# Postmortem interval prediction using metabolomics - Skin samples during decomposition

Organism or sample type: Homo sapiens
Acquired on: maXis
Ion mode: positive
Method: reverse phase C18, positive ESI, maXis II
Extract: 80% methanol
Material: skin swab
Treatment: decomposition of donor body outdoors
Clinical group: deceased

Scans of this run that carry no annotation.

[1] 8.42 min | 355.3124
299.265	999
111.103	583
338.138	564
107.079	555
353.359	537
279.225	500
265.251	490
245.227	472
277.142	453
113.103	379

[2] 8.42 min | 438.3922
438.390	999
189.166	176
420.388	136
418.352	115
189.115	107
393.380	102
95.084	100
421.395	98
246.149	84
173.132	83

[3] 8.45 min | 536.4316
256.193	999
257.192	238
210.183	205
533.461	173
282.279	159
182.193	147
263.244	129
224.187	123
251.207	121
111.120	115

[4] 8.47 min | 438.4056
436.397	999
420.363	596
152.111	589
97.104	503
137.092	480
150.984	449
161.132	418
436.368	403
279.195	395
422.408	387

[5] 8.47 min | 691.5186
689.502	999
689.454	483
689.570	480
561.385	410
688.493	295
279.241	243
249.164	217
351.217	187
576.450	183
434.361	162

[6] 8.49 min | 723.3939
723.394	999
667.322	161
521.267	74
611.244	63
555.212	62
421.195	61
439.274	60
720.552	56
720.482	55
533.410	53

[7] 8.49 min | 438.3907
438.393	999
84.042	175
310.191	129
436.323	125
423.324	120
421.285	114
166.114	101
279.237	101
111.077	99
351.280	97

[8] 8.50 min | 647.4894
645.457	999
291.211	717
645.527	537
337.100	507
351.254	458
645.381	446
632.461	412
365.289	397
365.232	358
339.284	351

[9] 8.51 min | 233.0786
181.278	999

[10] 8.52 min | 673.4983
673.507	999
671.460	366
377.275	172
392.294	147
670.448	146
375.249	143
392.263	135
279.229	120
319.222	118
621.787	113

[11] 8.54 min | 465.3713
463.362	999
321.283	365
293.208	347
447.394	338
140.146	328
226.212	328
261.199	314
265.174	314
441.235	305
340.277	291

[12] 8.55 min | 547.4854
547.486	999
267.206	362
283.243	362
293.215	351
266.206	297
265.231	276
545.468	153
277.220	150
291.202	149
337.111	138

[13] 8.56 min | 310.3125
173.105	999
294.222	913
170.007	844
293.301	603
135.118	585

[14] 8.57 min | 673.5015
673.493	999
671.484	621
393.331	192
291.201	127
447.306	110
264.218	107
335.172	99
303.231	97
123.118	96
670.552	90

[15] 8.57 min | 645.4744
645.472	999
263.220	108
364.247	107
643.524	103
333.210	99
339.289	99
378.295	74
365.272	73
297.244	73
347.257	69

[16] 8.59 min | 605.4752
341.344	999
367.370	911
605.481	602
313.264	445
602.449	435
587.476	363
603.516	356
603.450	323
350.327	320
279.225	308

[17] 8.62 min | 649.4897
647.501	999
647.463	944
337.108	723
631.469	661
646.485	515
339.289	431
349.229	391
647.406	360
632.473	338
182.153	335

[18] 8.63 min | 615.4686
613.457	999
237.195	767
321.244	456
319.223	429
333.201	429
315.198	417
335.202	413
334.226	405
335.233	393
279.237	354

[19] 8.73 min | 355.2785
355.278	999
97.102	284
233.087	275
337.251	252
284.295	247
125.094	183
219.141	179
307.244	179
239.254	165
292.198	137

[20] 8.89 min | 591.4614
589.472	999
307.187	393
589.373	390
233.169	323
337.273	310
290.214	303
310.308	290
281.165	270
95.087	240
264.257	237

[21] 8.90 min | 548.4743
546.455	999
269.182	460
546.355	391
265.220	380
545.409	359
531.456	318
528.441	301
274.211	297
293.210	290
138.136	273

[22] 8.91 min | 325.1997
269.136	999
323.280	821
267.145	780
283.266	684
323.135	670
238.114	192

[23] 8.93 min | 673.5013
673.496	999
335.221	96
391.244	78
671.528	46
670.566	42
111.069	38
320.253	36
339.293	34
320.224	33
361.295	32

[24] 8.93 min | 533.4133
533.417	999
251.214	321
250.175	302
145.100	280
234.139	251
167.060	229
253.165	229
212.214	226
232.208	220
241.109	210

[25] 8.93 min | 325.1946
325.196	999
243.187	101
214.150	95
149.128	79
224.231	33

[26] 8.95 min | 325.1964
121.098	999
289.229	980
207.141	717

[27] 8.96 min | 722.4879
663.454	999
685.440	572
607.388	346
495.274	341
439.196	261
495.240	241
664.439	236
383.132	167
327.073	158
719.565	155

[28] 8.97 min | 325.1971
325.200	999
308.267	124
183.106	122
323.178	77

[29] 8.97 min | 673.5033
673.504	999
671.475	405
391.247	274
339.293	154
670.460	129
282.264	126
665.463	121
393.305	115
295.138	109
293.185	106

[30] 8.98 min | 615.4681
615.464	999
598.485	477
426.368	351
597.449	334
427.387	330
235.159	285
285.250	277
292.217	277
204.148	273
232.206	265

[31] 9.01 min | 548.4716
548.464	999
265.234	184
189.109	131
293.219	91
546.488	85
266.236	82
546.424	76
277.216	75
125.097	68
320.227	64

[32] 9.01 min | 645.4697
645.472	999
365.272	135
333.210	122
293.211	114
643.479	110
333.170	79
198.058	76
234.149	74
249.120	72
289.203	72

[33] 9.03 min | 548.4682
265.208	999
546.416	999
545.410	930
277.218	762
175.131	699
545.488	662
545.383	655
291.192	618
312.234	593
337.108	537

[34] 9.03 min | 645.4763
645.469	999
643.515	97
279.234	90
333.191	90
335.230	90
276.195	82
309.214	78
364.328	78
253.115	77
642.466	77

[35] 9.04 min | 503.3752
359.283	999
360.292	166
360.171	156
148.114	149
267.162	149
105.078	141
501.392	141
237.206	138
248.216	134
331.229	130

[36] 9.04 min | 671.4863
671.485	999
389.236	111
668.513	107
286.210	93
99.025	80
166.123	79
280.177	78
204.101	69
208.133	68
669.462	68

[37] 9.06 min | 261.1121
261.113	999
217.113	128
97.100	115

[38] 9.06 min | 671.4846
671.481	999
333.212	139
308.256	74
389.218	68
248.205	59
355.267	56
581.453	55
176.152	54
381.256	54
455.324	51

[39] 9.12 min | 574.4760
291.187	999
556.478	285
292.198	283
293.212	241
295.216	167
292.258	150
191.096	147
557.458	145
292.143	138
95.083	136

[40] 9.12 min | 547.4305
547.425	999
265.203	465
265.235	269
132.090	210
245.191	199
264.192	185
109.086	176
326.234	154
161.087	151
113.100	148

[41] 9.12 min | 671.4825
671.489	999
669.498	183
333.188	145
274.176	118
122.089	116
348.280	116
335.155	109
309.210	108
282.252	104
375.301	99

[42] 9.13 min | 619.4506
619.452	999
207.133	874
251.134	537
267.153	490
617.471	444
298.143	312
617.520	264
207.082	243
617.554	222
277.190	220

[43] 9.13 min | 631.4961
631.492	999
629.449	151
181.154	111
184.131	109
209.160	105
355.264	104
228.162	100
352.301	93
132.105	89
593.508	89

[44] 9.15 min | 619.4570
207.138	999
617.513	726
298.134	589
617.444	515
237.200	474
267.156	468
617.556	444
251.116	434
321.241	242
196.147	215

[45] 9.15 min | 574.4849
556.485	999
557.474	657
321.298	569
341.244	425
571.430	419
117.090	403
346.275	397
572.439	397
175.140	386
403.310	364

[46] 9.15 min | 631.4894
631.482	999
629.470	207
313.249	176
367.372	161
339.284	130
615.470	124
628.517	119
319.212	117
628.444	111
109.109	107

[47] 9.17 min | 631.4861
631.494	999
629.485	145
234.191	125
629.446	122
351.262	120
153.023	106
333.251	102
367.374	101
289.278	97
275.203	85

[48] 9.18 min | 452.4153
165.159	999
187.154	980
450.780	962
353.293	888
251.808	777
261.109	703
222.158	666
450.441	629
322.242	610
378.354	222

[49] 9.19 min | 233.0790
233.081	999
233.041	113

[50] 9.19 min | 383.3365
383.333	999
111.083	217
171.102	213
163.143	210
281.227	177
381.100	139
247.229	129
381.247	129
215.123	110
299.271	98

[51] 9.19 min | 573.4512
573.451	999
319.226	501
477.389	346
365.119	342
293.261	334
261.107	326
558.483	302
311.228	290
109.099	275
149.126	267

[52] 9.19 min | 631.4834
629.483	999
251.218	678
629.413	393
252.110	346
97.068	256
310.247	242
349.231	238
380.330	238
313.269	227
149.134	220

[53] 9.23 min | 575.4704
556.475	999
573.458	835
557.479	544
556.383	408
291.196	327
311.262	314
556.417	311
292.229	309
294.254	284
365.140	214

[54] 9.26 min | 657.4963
657.503	999
308.254	163
326.249	118
301.224	116
330.267	112
280.267	108
251.239	102
305.229	100
638.529	92
309.244	89

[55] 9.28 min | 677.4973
677.505	999
365.141	557
337.103	349
675.513	251
674.498	214
435.272	143
573.448	100
338.109	93
251.126	92
95.085	88

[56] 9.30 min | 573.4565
573.460	999
292.217	220
337.108	183
293.242	164
317.210	131
261.112	126
308.234	112
321.297	94
411.353	86
117.092	85

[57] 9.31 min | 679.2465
365.136	999
677.536	300
337.101	298
675.531	170
675.438	166
676.531	158
366.157	152
337.067	148
676.480	144
338.088	128

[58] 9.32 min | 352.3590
352.357	999
168.165	151
334.193	71
95.089	70
350.180	60
350.293	56
225.240	55
252.258	52
334.340	48
169.159	45

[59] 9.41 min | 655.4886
655.480	999
337.108	134
338.102	114
360.292	108
339.113	103
319.202	96
321.291	93
394.365	75
251.239	74
407.358	73

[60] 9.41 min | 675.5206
675.510	999
365.146	691
337.107	527
673.457	315
365.100	310
559.410	305
673.558	291
337.067	267
180.087	193
394.338	184

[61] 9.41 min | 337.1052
337.108	999
335.210	39
213.075	31
177.015	27
251.212	26
318.233	26
335.070	26
184.077	24
335.150	19
334.106	15

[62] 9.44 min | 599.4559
599.457	999
317.202	222
318.215	150
297.240	105
238.222	92
538.482	77
120.090	73
495.809	72
317.130	70
320.273	70

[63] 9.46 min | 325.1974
325.202	999
308.157	174
116.101	171
239.195	166
257.226	161
232.015	136
261.898	136
202.854	112
323.231	68
97.931	52

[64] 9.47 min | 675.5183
365.139	999
675.518	478
337.122	469
207.108	443
658.482	430
546.379	426
545.387	391
673.485	321
545.324	317
359.322	304

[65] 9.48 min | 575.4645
575.468	999
319.223	224
320.233	92
293.217	40
573.441	30
249.222	28
195.136	26
265.258	26
293.251	24
405.368	24

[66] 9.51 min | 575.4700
319.217	999
95.085	614
195.142	553
293.218	422
277.204	385
365.133	348
131.081	336
189.111	328
147.108	311
109.098	287

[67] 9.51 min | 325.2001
325.202	999
282.209	131
293.353	36

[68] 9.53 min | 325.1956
325.199	999
323.195	123

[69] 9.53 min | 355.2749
255.277	999
312.957	999

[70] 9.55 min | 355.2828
320.232	999
292.234	666

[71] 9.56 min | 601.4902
601.484	999
319.236	259
599.471	183
365.140	76
273.018	73
223.172	65
294.240	64
95.087	56
387.259	56
183.075	54

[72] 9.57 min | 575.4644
575.467	999
293.210	780
319.217	391
293.177	238
337.098	223
573.439	195
556.474	190
295.215	181
137.090	162
151.112	157

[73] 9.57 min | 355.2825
169.036	999
254.780	327

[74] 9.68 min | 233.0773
233.075	999
191.135	110
178.120	101

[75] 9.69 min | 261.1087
261.108	999
261.056	113
260.130	38
261.017	26

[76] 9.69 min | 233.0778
233.077	999
233.045	131
232.946	87

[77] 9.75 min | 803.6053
803.602	999
801.600	118
525.367	46
800.541	45
505.341	45
95.075	41
800.591	41
547.335	38
221.104	37
785.576	36

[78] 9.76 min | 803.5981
803.596	999
801.582	147
800.592	78
800.528	63
800.441	48
801.495	44
319.223	43
337.101	38
546.391	37
263.232	36

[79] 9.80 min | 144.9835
144.981	999
121.962	607
100.114	125
103.949	122

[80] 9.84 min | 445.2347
287.113	999
443.272	751
337.046	504
343.124	504
218.195	496
333.112	452
428.328	452
390.113	379
443.350	379
289.124	350

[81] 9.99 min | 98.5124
90.950	999
87.006	755
88.951	466
